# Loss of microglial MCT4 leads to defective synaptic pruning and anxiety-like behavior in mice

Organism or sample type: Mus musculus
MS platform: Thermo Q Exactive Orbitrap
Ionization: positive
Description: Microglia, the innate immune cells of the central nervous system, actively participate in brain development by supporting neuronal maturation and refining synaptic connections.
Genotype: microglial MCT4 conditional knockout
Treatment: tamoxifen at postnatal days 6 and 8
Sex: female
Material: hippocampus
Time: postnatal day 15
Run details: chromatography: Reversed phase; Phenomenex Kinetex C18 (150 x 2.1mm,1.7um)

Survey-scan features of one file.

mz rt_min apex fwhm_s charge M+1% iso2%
274.873 3.23 1.2e4 2 - - -
258.900 3.23 1.1e4 2 - - -
820.526 3.23 9.4e3 3 - - -
137.046 3.23 9.2e3 5 - - -
372.233 3.23 8.8e3 8 1 19 -
207.124 3.23 8.5e3 29 - - -
242.926 3.23 8.4e3 3 - - -
290.847 3.23 7.8e3 2 - - -
190.912 3.23 7.1e3 2 - - -
144.976 3.23 7.0e3 5 - - -
124.923 3.23 6.9e3 2 - - -
206.886 3.23 6.4e3 2 - - -
81.988 3.23 6.3e3 2 - - -
354.319 3.23 6.2e3 3 - - -
771.514 3.23 6.1e3 3 - - -
156.042 3.23 5.9e3 3 - - -
89.617 3.23 5.6e3 3 - - -
174.938 3.23 4.4e3 4 - - -
330.337 3.23 3.8e3 11 - - -
342.861 3.23 3.6e3 3 - - -
426.823 3.23 3.2e3 3 - - -
407.756 3.23 3.0e3 7 - - -
81.617 3.23 3.0e3 4 - - -
88.060 3.23 2.9e3 6 - - -
89.729 3.23 2.7e3 5 - - -
84.731 3.23 2.7e3 5 - - -
480.309 3.23 2.6e3 16 - - -
288.290 3.23 2.6e3 8 - - -
798.541 3.24 2.1e4 3 - - -
844.526 3.24 5.6e3 4 - - -
90.977 3.28 4.6e4 3 - - -
83.057 3.28 4.6e3 3 - - -
130.050 3.29 2.6e3 23 - - -
113.071 3.30 7.1e4 8 - - -
284.295 3.30 4.9e4 2 1 21 -
544.338 3.30 4.2e3 12 - - -
89.507 3.30 3.4e3 9 - - -
104.107 3.30 1.7e5 3 1 5 -
310.311 3.30 7.7e4 3 1 21 -
132.077 3.30 3.6e4 15 - - -
86.097 3.30 3.5e4 4 - - -
102.091 3.30 3.4e4 4 - - -
74.097 3.30 3.2e4 4 1 6 -
105.954 3.30 1.4e4 4 - - -
342.337 3.30 1.1e4 3 - - -
88.112 3.30 7.8e3 4 - - -
110.060 3.30 5.5e3 15 - - -
344.201 3.30 4.7e3 6 - - -
111.039 3.30 3.5e3 4 - - -
84.911 3.30 3.1e3 12 - - -
88.060 3.30 2.6e3 2 - - -
114.066 3.31 8.9e4 5 - - -
83.058 3.31 1.1e4 7 - - -
173.079 3.31 5.3e3 4 - - -
846.541 3.31 4.9e3 6 - - -
229.137 3.31 3.2e3 8 - - -
74.071 3.33 7.3e4 2 - - -
385.179 3.33 4.8e3 5 - - -
256.152 3.33 4.6e3 6 - - -
101.075 3.33 3.3e3 5 - - -
146.981 3.34 6.5e5 7 - - -
69.045 3.34 2.3e5 7 - - -
153.139 3.34 1.6e5 11 - - -
89.069 3.34 1.9e4 16 - - -
771.514 3.34 7.7e3 6 - - -
112.018 3.34 6.8e3 7 - - -
821.530 3.34 6.5e3 2 - - -
155.154 3.34 6.3e3 7 - - -
104.071 3.34 4.6e3 10 - - -
136.048 3.34 4.3e3 4 - - -
102.034 3.34 3.5e3 6 - - -
494.810 3.34 3.5e3 10 - - -
276.872 3.34 3.3e3 18 - - -
88.060 3.34 2.8e3 6 - - -
176.092 3.35 4.8e3 14 - - -
383.331 3.35 9.6e3 2 - - -
818.062 3.35 4.0e3 5 - - -
81.045 3.37 1.5e5 2 - - -
113.071 3.37 1.1e5 5 1 5 -
100.063 3.37 6.2e4 3 - - -
99.055 3.37 5.3e4 3 - - -
140.082 3.37 5.0e4 2 - - -
85.040 3.37 4.6e4 2 - - -
95.060 3.37 1.8e4 2 - - -
71.061 3.37 1.3e4 3 - - -
106.951 3.37 1.0e4 7 - - -
98.071 3.37 9.2e3 2 - - -
120.056 3.37 6.4e3 3 - - -
85.076 3.37 5.9e3 6 - - -
94.053 3.37 3.3e3 5 - - -
144.976 3.38 1.1e4 8 - - -
152.022 3.38 7.7e3 6 - - -
566.551 3.38 3.0e3 10 - - -
781.052 3.38 2.7e3 7 - - -
69.045 3.39 1.7e5 2 - - -
103.955 3.39 4.9e4 7 - - -
518.322 3.39 5.3e3 12 - - -
170.097 3.40 4.1e5 2 - - -
336.326 3.40 4.3e4 3 1 21 -
179.093 3.40 2.8e4 2 - - -
770.511 3.40 1.5e4 14 - - -
820.526 3.40 1.2e4 4 - - -
87.062 3.40 5.7e3 3 - - -
810.505 3.40 3.7e3 8 - - -
787.509 3.40 3.4e3 9 - - -
89.617 3.40 3.0e3 4 - - -
426.823 3.40 2.9e3 9 - - -
818.509 3.40 2.8e3 6 - - -
375.215 3.41 5.7e3 3 - - -
550.629 3.41 4.4e3 8 - - -
104.107 3.41 1.2e5 3 - - -
483.076 3.41 8.4e4 2 1 36 33
467.102 3.41 3.7e4 3 1 34 24
105.954 3.41 3.3e4 3 - - -
274.873 3.41 1.2e4 5 - - -
359.241 3.41 8.6e3 18 - - -
290.847 3.41 8.1e3 4 - - -
146.974 3.41 7.1e3 7 - - -
146.987 3.41 5.7e3 7 - - -
156.042 3.41 5.5e3 6 - - -
445.120 3.41 4.8e3 3 - - -
284.295 3.41 4.3e3 2 - - -
172.153 3.41 4.2e3 13 - - -
89.507 3.41 3.7e3 6 - - -
103.006 3.41 3.6e3 20 - - -
487.072 3.41 3.5e3 2 - - -
358.835 3.41 3.3e3 15 - - -
758.223 3.41 2.9e3 25 - - -
368.353 3.41 2.9e3 4 - - -
610.185 3.41 2.9e3 5 - - -
146.973 3.41 2.8e3 17 - - -
442.796 3.41 2.7e3 10 - - -
69.045 3.42 2.4e5 4 - - -
124.087 3.42 2.4e5 24 - - -
153.139 3.42 2.0e5 10 - - -
90.977 3.42 1.4e5 10 - - -
113.071 3.42 7.7e4 2 - - -
84.045 3.42 7.4e4 9 - - -
171.100 3.42 5.6e4 48 1 7 -
74.097 3.42 4.1e4 13 - - -
213.147 3.42 1.3e4 47 - - -
84.057 3.42 1.3e4 2 - - -
121.975 3.42 1.3e4 9 - - -
242.284 3.42 1.1e4 8 1 20 -
796.527 3.42 8.8e3 15 1 63 -
106.040 3.42 7.2e3 7 - - -
258.900 3.42 6.9e3 10 - - -
190.912 3.42 6.1e3 3 - - -
206.886 3.42 6.1e3 9 - - -
149.083 3.42 3.9e3 4 - - -
148.936 3.42 3.6e3 6 - - -
759.223 3.42 3.2e3 8 - - -
179.064 3.42 2.8e3 21 - - -
88.060 3.42 2.7e3 3 - - -
808.076 3.42 2.7e3 20 - - -
768.588 3.42 2.6e3 20 - - -
324.244 3.43 3.1e4 8 1 26 -
788.523 3.43 1.0e4 14 1 54 -
836.518 3.43 4.7e3 8 - - -
344.263 3.43 4.6e3 3 - - -
342.337 3.43 4.2e3 8 - - -
873.543 3.43 3.7e3 9 - - -
89.617 3.43 3.0e3 6 - - -
151.123 3.43 2.6e3 10 - - -
144.988 3.44 1.3e4 12 - - -
162.626 3.44 1.2e4 7 2 30 -
786.506 3.44 5.2e3 12 - - -
113.071 3.45 6.2e4 12 - - -
123.972 3.45 4.3e3 7 - - -
819.069 3.46 2.9e3 9 - - -
69.045 3.47 1.6e5 2 - - -
74.071 3.47 5.1e4 4 - - -
144.971 3.47 2.6e3 10 - - -
344.280 3.47 2.3e4 9 - - -
144.977 3.47 1.9e4 10 - - -
799.545 3.47 1.1e4 4 - - -
381.352 3.47 8.5e3 5 1 32 -
146.975 3.47 8.4e3 12 - - -
81.393 3.47 4.2e3 3 - - -
87.062 3.47 3.9e3 2 - - -
840.525 3.47 3.3e3 10 - - -
110.020 3.49 3.6e4 5 - - -
83.058 3.49 8.1e3 6 - - -
121.966 3.49 2.7e3 9 - - -
103.955 3.50 8.0e4 9 - - -
105.954 3.50 3.2e4 3 - - -
145.980 3.50 1.5e4 12 - - -
288.290 3.50 7.9e3 10 - - -
147.978 3.50 7.4e3 15 - - -
304.285 3.50 6.6e3 9 1 27 -
800.548 3.50 5.8e3 4 - - -
345.284 3.50 4.2e3 10 - - -
87.062 3.50 4.0e3 2 - - -
184.112 3.50 3.7e3 29 - - -
847.544 3.50 3.6e3 5 - - -
845.530 3.50 3.4e3 10 - - -
89.841 3.50 2.8e3 5 - - -
140.082 3.51 3.1e4 2 - - -
179.093 3.51 2.6e4 2 - - -
148.087 3.51 3.4e3 5 - - -
89.507 3.51 3.1e3 6 - - -
74.071 3.53 6.9e4 2 - - -
122.925 3.53 3.9e4 3 - - -
79.990 3.53 3.3e4 3 - - -
358.217 3.53 2.5e4 9 - - -
105.954 3.53 2.5e4 3 - - -
106.951 3.53 8.5e3 3 - - -
124.923 3.53 5.4e3 4 - - -
87.062 3.53 3.5e3 5 - - -
81.988 3.53 3.5e3 9 - - -
144.993 3.54 3.0e3 2 - - -
779.577 3.54 2.7e3 17 - - -
83.058 3.55 9.1e3 6 - - -
146.977 3.55 8.8e3 4 - - -
104.107 3.56 1.8e5 2 1 4 -
153.139 3.56 1.7e5 2 - - -
90.977 3.56 1.3e5 4 - - -
393.298 3.56 7.3e4 3 1 23 -
114.066 3.56 6.4e4 3 - - -
74.097 3.56 4.3e4 2 - - -
110.020 3.56 3.8e4 6 - - -
86.097 3.56 3.7e4 3 - - -
371.316 3.56 1.1e4 3 - - -
359.220 3.56 8.8e3 8 - - -
105.046 3.56 6.4e3 8 - - -
118.123 3.56 5.8e3 4 - - -
342.337 3.56 4.7e3 8 - - -
103.006 3.56 4.2e3 11 - - -
89.507 3.56 3.6e3 4 - - -
759.068 3.57 2.9e3 3 - - -
837.522 3.58 3.4e3 17 - - -
353.303 3.58 3.3e3 2 - - -
226.159 3.58 2.8e3 23 - - -
810.504 3.58 2.7e3 6 - - -
340.358 3.59 4.4e3 4 - - -
366.373 3.60 1.7e4 4 1 26 -
89.069 3.60 1.6e4 4 - - -
84.057 3.60 1.0e4 3 - - -
76.076 3.60 3.5e3 5 - - -
100.112 3.61 9.3e3 15 - - -
312.326 3.61 2.9e3 2 - - -
69.045 3.62 2.6e5 2 - - -
401.343 3.62 1.2e4 3 - - -
354.286 3.62 3.1e3 11 - - -
81.045 3.63 2.1e5 2 - - -
124.087 3.63 2.0e5 16 - - -
153.139 3.63 1.8e5 4 - - -
113.071 3.63 1.4e5 2 - - -
90.977 3.63 1.3e5 5 1 1 -
84.044 3.63 8.2e4 5 1 4 -
104.107 3.63 8.0e4 3 - - -
99.055 3.63 6.5e4 3 - - -
140.082 3.63 6.3e4 3 - - -
74.097 3.63 6.1e4 4 - - -
85.040 3.63 5.9e4 2 - - -
116.107 3.63 5.9e4 8 - - -
100.063 3.63 5.2e4 2 - - -
79.990 3.63 3.0e4 4 - - -
86.097 3.63 2.6e4 3 - - -
179.093 3.63 2.5e4 2 - - -
102.091 3.63 2.4e4 3 - - -
95.060 3.63 1.6e4 2 - - -
105.046 3.63 8.0e3 5 - - -
97.076 3.63 6.9e3 3 - - -
111.092 3.63 5.8e3 4 - - -
87.092 3.63 4.4e3 3 - - -
410.849 3.63 3.0e3 6 - - -
176.106 3.63 2.8e3 5 - - -
74.071 3.64 7.7e4 2 - - -
114.066 3.64 6.3e4 4 - - -
105.954 3.64 2.2e4 6 - - -
84.057 3.64 1.4e4 3 - - -
274.873 3.64 9.6e3 5 - - -
190.912 3.64 6.4e3 8 - - -
206.886 3.64 5.3e3 8 - - -
820.526 3.64 1.0e4 7 - - -
89.617 3.64 2.7e3 10 - - -
845.530 3.65 3.0e3 6 - - -
69.045 3.67 1.2e5 4 - - -
104.107 3.68 1.0e5 4 - - -
799.545 3.68 1.2e4 5 - - -
821.530 3.68 5.7e3 7 - - -
354.319 3.68 5.5e3 6 - - -
87.062 3.68 5.0e3 7 - - -
866.529 3.68 3.1e3 5 - - -
125.108 3.68 3.1e3 2 - - -
88.060 3.68 3.1e3 7 - - -
89.617 3.68 3.0e3 2 - - -
847.545 3.68 2.6e3 9 - - -
81.045 3.69 1.5e5 2 - - -
99.055 3.69 5.6e4 2 - - -
100.063 3.69 5.0e4 3 - - -
85.040 3.69 4.6e4 2 - - -
140.082 3.69 4.3e4 2 - - -
122.925 3.69 3.0e4 6 - - -
79.990 3.69 2.6e4 5 - - -
179.093 3.69 1.9e4 2 - - -
86.097 3.69 1.7e4 3 - - -
72.068 3.69 1.4e4 3 - - -
71.061 3.69 1.2e4 3 - - -
98.071 3.69 8.6e3 6 - - -
85.076 3.69 7.8e3 3 - - -
72.044 3.69 5.0e3 4 - - -
94.053 3.69 4.5e3 7 - - -
75.055 3.69 4.2e3 2 - - -
819.573 3.69 3.4e3 14 - - -
112.051 3.69 3.0e3 2 - - -
84.045 3.71 6.6e4 5 - - -
338.342 3.71 5.2e4 3 1 28 -
146.981 3.72 4.0e5 3 - - -
103.955 3.72 3.0e4 3 - - -
84.064 3.73 6.9e4 4 - - -
124.923 3.74 4.6e3 6 - - -
81.988 3.74 2.9e3 4 - - -
101.068 3.74 2.6e3 4 - - -
69.045 3.75 2.4e5 6 - - -
87.062 3.75 4.2e3 4 - - -
153.139 3.75 3.5e5 7 - - -
792.555 3.75 8.3e4 3 1 62 22
750.544 3.75 3.4e4 3 1 56 -
798.542 3.75 2.4e4 2 1 46 -
98.071 3.75 1.1e4 2 - - -
797.084 3.75 3.6e3 3 - - -
772.581 3.75 3.5e3 7 - - -
158.964 3.76 1.3e5 1 - - -
724.528 3.76 4.4e4 3 1 44 -
814.537 3.76 2.6e4 2 1 45 -
759.574 3.76 2.3e4 2 - - -
86.951 3.76 2.2e4 2 - - -
707.542 3.76 1.8e4 2 - - -
772.526 3.76 1.8e4 2 - - -
757.557 3.76 1.7e4 2 - - -
789.620 3.76 1.5e4 2 - - -
834.598 3.76 1.4e4 2 - - -
746.510 3.76 1.4e4 2 1 67 -
763.596 3.76 1.3e4 1 - - -
785.581 3.76 1.3e4 2 - - -
764.523 3.76 1.2e4 2 - - -
854.568 3.76 1.2e4 2 - - -
770.510 3.76 1.2e4 2 - - -
401.346 3.76 1.1e4 4 - - -
736.576 3.76 1.0e4 2 - - -
729.524 3.76 9.8e3 1 - - -
744.554 3.76 9.5e3 2 - - -
730.539 3.76 9.0e3 2 - - -
812.613 3.76 8.6e3 1 - - -
304.285 3.76 8.0e3 1 - - -
836.516 3.76 7.5e3 1 - - -
84.506 3.76 6.4e3 2 - - -
794.509 3.76 4.3e3 1 - - -
132.003 3.78 7.1e5 1 - - -
216.923 3.78 4.5e5 1 - - -
80.948 3.78 2.8e5 1 - - -
176.144 3.78 4.4e5 2 - - -
732.554 3.78 4.1e5 3 1 59 -
250.973 3.78 3.1e5 1 - - -
165.114 3.78 3.0e5 2 - - -
108.081 3.78 2.9e5 2 - - -
194.118 3.78 2.9e5 1 - - -
97.076 3.78 2.5e5 4 - - -
148.112 3.78 2.5e5 1 - - -
806.570 3.78 2.4e5 3 1 62 -
298.274 3.78 2.2e5 2 - - -
65.019 3.78 2.1e5 2 - - -
88.076 3.78 1.6e5 1 - - -
230.248 3.78 1.5e5 1 - - -
786.602 3.78 1.1e5 3 - - -
195.020 3.79 6.2e5 2 - - -
103.955 3.79 5.9e5 2 - - -
98.014 3.79 5.3e5 2 - - -
286.892 3.79 5.2e5 2 - - -
219.033 3.79 5.1e5 2 - - -
112.967 3.79 4.5e5 2 - - -
223.015 3.79 4.1e5 1 - - -
357.877 3.79 3.2e5 1 - - -
105.954 3.79 2.9e5 2 - - -
289.889 3.79 2.7e5 3 - - -
206.014 3.79 2.6e5 3 - - -
143.959 3.79 2.4e5 4 - - -
213.142 3.79 1.2e5 1 - - -
161.995 3.79 6.7e5 3 - - -
332.910 3.79 6.7e5 2 - - -
98.961 3.79 4.8e5 4 - - -
142.984 3.79 3.0e5 3 - - -
420.763 3.79 2.8e5 4 - - -
211.011 3.79 2.6e5 3 - - -
563.777 3.79 2.4e5 2 - - -
145.980 3.79 2.1e5 4 - - -
117.028 3.79 2.1e5 5 - - -
504.721 3.79 2.0e5 2 - - -
417.847 3.80 6.0e5 3 - - -
188.958 3.80 5.2e5 2 - - -
190.957 3.80 5.0e5 2 - - -
315.941 3.80 3.4e5 2 - - -
505.749 3.80 3.3e5 2 - - -
415.261 3.80 3.0e5 5 2 62 -
154.980 3.80 3.0e5 9 - - -
67.996 3.80 2.7e5 4 - - -
69.994 3.80 2.5e5 2 - - -
112.517 3.80 2.1e5 4 - - -
